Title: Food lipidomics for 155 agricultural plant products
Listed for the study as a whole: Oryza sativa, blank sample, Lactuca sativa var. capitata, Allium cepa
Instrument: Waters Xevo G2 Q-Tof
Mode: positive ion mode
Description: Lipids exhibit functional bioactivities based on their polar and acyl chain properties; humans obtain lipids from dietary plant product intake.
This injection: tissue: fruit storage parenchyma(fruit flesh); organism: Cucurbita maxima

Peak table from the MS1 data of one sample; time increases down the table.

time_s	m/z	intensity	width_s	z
746	694.444	2.6e2	4	-
746	188.959	1.0e3	9	-
746	710.475	5.7e2	4	-
746	1016.861	2.8e2	2	-
746	689.491	4.9e2	5	-
746	790.651	4.1e2	3	-
747	139.127	3.2e2	2	-
747	241.205	2.7e2	2	-
747	167.034	5.1e2	7	-
747	762.628	2.6e2	5	-
747	893.551	2.3e2	4	-
748	1319.210	6.2e2	2	-
748	573.492	4.4e2	2	-
748	129.101	3.6e2	2	-
748	207.157	3.3e2	4	-
748	715.431	2.5e2	3	-
748	279.165	3.3e2	3	-
748	759.573	2.5e2	3	-
748	170.130	1.0e3	3	-
748	690.503	5.9e2	4	-
749	279.159	3.7e2	4	-
749	1044.896	5.5e2	2	-
749	171.150	4.2e2	9	-
750	199.170	2.7e2	5	-
750	1320.255	3.8e2	2	-
750	118.087	2.4e2	2	-
750	790.643	5.2e2	7	-
750	1321.223	3.4e2	4	-
750	711.476	2.8e2	1	-
750	191.070	2.5e2	2	-
750	756.556	2.5e2	4	-
750	130.051	3.5e2	2	-
750	714.503	3.2e2	1	-
750	1016.841	2.6e2	4	-
750	139.044	2.6e2	1	-
751	338.336	2.6e2	2	-
751	1319.254	5.4e2	2	-
751	167.039	4.2e2	2	-
751	251.127	4.9e2	2	-
751	234.057	2.9e2	2	-
751	1044.888	9.0e2	3	-
751	1319.204	5.6e2	2	-
752	712.496	4.0e2	3	-
752	533.412	2.8e2	3	-
752	1046.904	2.9e2	2	-
752	690.510	5.6e2	4	-
752	695.467	2.5e2	4	-
753	190.953	6.2e2	3	-
753	1322.247	3.6e2	2	-
753	574.486	3.4e2	2	-
753	715.438	3.3e2	2	-
753	129.104	3.0e2	4	-
753	199.175	2.4e2	3	-
753	789.657	1.0e3	2	-
753	714.510	3.6e2	3	1
754	710.473	6.7e2	4	-
754	712.472	5.0e2	1	-
755	1319.254	3.1e2	2	-
755	207.154	3.3e2	1	-
755	1045.894	5.9e2	3	-
755	338.348	4.4e2	2	-
755	191.960	3.3e2	2	-
755	671.464	3.1e2	6	1
755	392.283	3.0e2	2	-
755	695.453	2.7e2	2	-
756	129.100	3.2e2	3	-
756	419.327	3.1e2	2	-
756	695.480	2.4e2	2	-
756	712.484	4.5e2	4	-
756	1319.204	2.8e2	2	-
756	151.125	2.4e2	2	-
757	790.667	4.3e2	2	1
757	338.341	2.4e2	1	-
757	188.954	6.9e2	2	-
757	689.482	3.7e2	4	-
757	693.457	3.4e2	4	1
757	139.124	2.7e2	2	-
757	573.481	5.7e2	3	-
757	1045.883	5.0e2	3	-
757	427.377	3.7e2	1	-
757	789.674	4.8e2	2	-
758	789.640	9.1e2	1	-
758	279.158	4.0e2	4	-
758	169.133	5.0e2	3	-
758	207.160	4.5e2	4	-
758	573.492	3.5e2	2	-
758	392.291	4.4e2	2	-
758	171.147	3.8e2	8	-
758	790.656	2.7e2	2	-
759	714.523	4.6e2	2	-
759	129.105	3.1e2	4	-
759	427.373	2.7e2	1	-
759	693.443	5.8e2	4	-
759	573.499	2.4e2	2	-
760	695.465	4.6e2	2	-
760	715.438	3.5e2	2	-
760	711.488	3.5e2	2	-
760	156.107	3.4e2	2	-
760	391.284	9.4e2	5	-
761	690.482	9.0e2	1	-
761	392.286	4.5e2	3	-
761	790.621	3.9e2	2	-
761	241.209	3.7e2	2	-
761	689.515	5.6e2	2	-
761	714.477	3.0e2	2	-
761	149.927	1.0e3	3	-
761	241.204	3.7e2	5	-
761	575.525	3.2e2	2	-
761	717.442	2.6e2	2	-
762	690.509	7.9e2	6	-
762	712.495	7.8e2	6	1
762	710.482	6.9e2	4	-
763	691.523	3.0e2	2	-
763	710.470	1.0e3	2	1
763	129.105	3.3e2	2	-
763	690.471	2.9e2	3	-
764	671.465	8.2e2	2	-
764	207.161	5.3e2	2	-
764	694.450	3.7e2	3	-
764	690.518	8.8e2	3	-
764	573.488	4.4e2	1	-
764	672.454	2.4e2	2	-
764	715.500	2.7e2	2	-
764	713.513	2.7e2	5	-
765	716.517	4.1e2	2	-
765	118.086	2.4e2	3	-
765	167.033	2.5e2	4	-
765	695.441	2.4e2	5	-
765	573.495	2.8e2	3	-
765	279.157	2.4e2	3	-
765	714.484	2.8e2	4	-
766	188.956	9.0e2	2	-
766	207.164	4.8e2	1	-
766	391.288	6.4e2	4	-
766	147.934	9.0e2	2	-
767	215.024	5.0e2	4	-
767	671.447	3.0e2	3	-
767	741.508	2.9e2	1	-
767	574.482	3.0e2	2	-
767	111.091	2.4e2	2	-
767	713.489	4.3e2	2	-
767	575.497	2.5e2	2	-
768	234.054	6.4e2	2	-
768	573.485	5.9e2	3	-
768	234.059	5.5e2	2	-
768	241.201	4.5e2	3	-
768	715.515	2.4e2	3	-
768	170.128	9.9e2	3	-
768	467.806	4.4e2	2	-
768	481.829	4.2e2	2	-
769	147.931	9.7e2	5	-
769	690.526	6.8e2	4	-
769	710.501	2.5e2	2	-
770	207.154	4.2e2	2	-
770	694.438	3.7e2	1	-
770	241.211	3.5e2	3	-
770	716.515	5.7e2	2	-
771	689.495	9.4e2	5	-
771	575.497	4.2e2	3	-
772	190.959	6.8e2	3	-
772	694.447	3.9e2	2	-
772	709.413	2.6e2	2	-
772	714.516	3.3e2	3	-
772	149.933	9.5e2	4	-
772	711.471	6.8e2	4	-
772	695.466	4.6e2	1	-
772	391.285	4.6e2	5	1
773	188.958	9.8e2	12	-
773	712.487	7.7e2	4	-
773	714.504	4.6e2	2	-
773	693.439	3.4e2	2	-
773	716.530	2.8e2	4	-
773	717.524	5.2e2	1	-
774	170.128	6.0e2	5	-
774	715.491	3.8e2	1	-
774	129.102	3.4e2	1	-
774	149.931	1.0e3	12	-
775	391.289	2.8e2	4	-
775	712.485	7.2e2	7	-
775	711.486	4.1e2	1	-
775	171.149	3.3e2	4	-
775	205.076	2.9e2	3	-
776	713.489	6.3e2	2	-
776	149.021	3.1e2	5	-
776	671.467	6.8e2	2	1
776	689.487	5.4e2	3	-
776	695.452	4.5e2	2	-
776	181.030	2.6e2	3	-
776	690.505	6.7e2	2	-
776	125.984	2.4e2	3	-
776	207.159	3.7e2	1	-
777	170.130	6.2e2	3	-
777	125.988	2.7e2	3	-
777	714.495	3.5e2	3	-
777	573.490	3.1e2	4	-
777	711.471	2.7e2	3	-
777	186.043	6.9e2	3	-
777	241.205	3.3e2	2	-
777	219.090	2.6e2	4	-
777	391.271	2.4e2	2	-
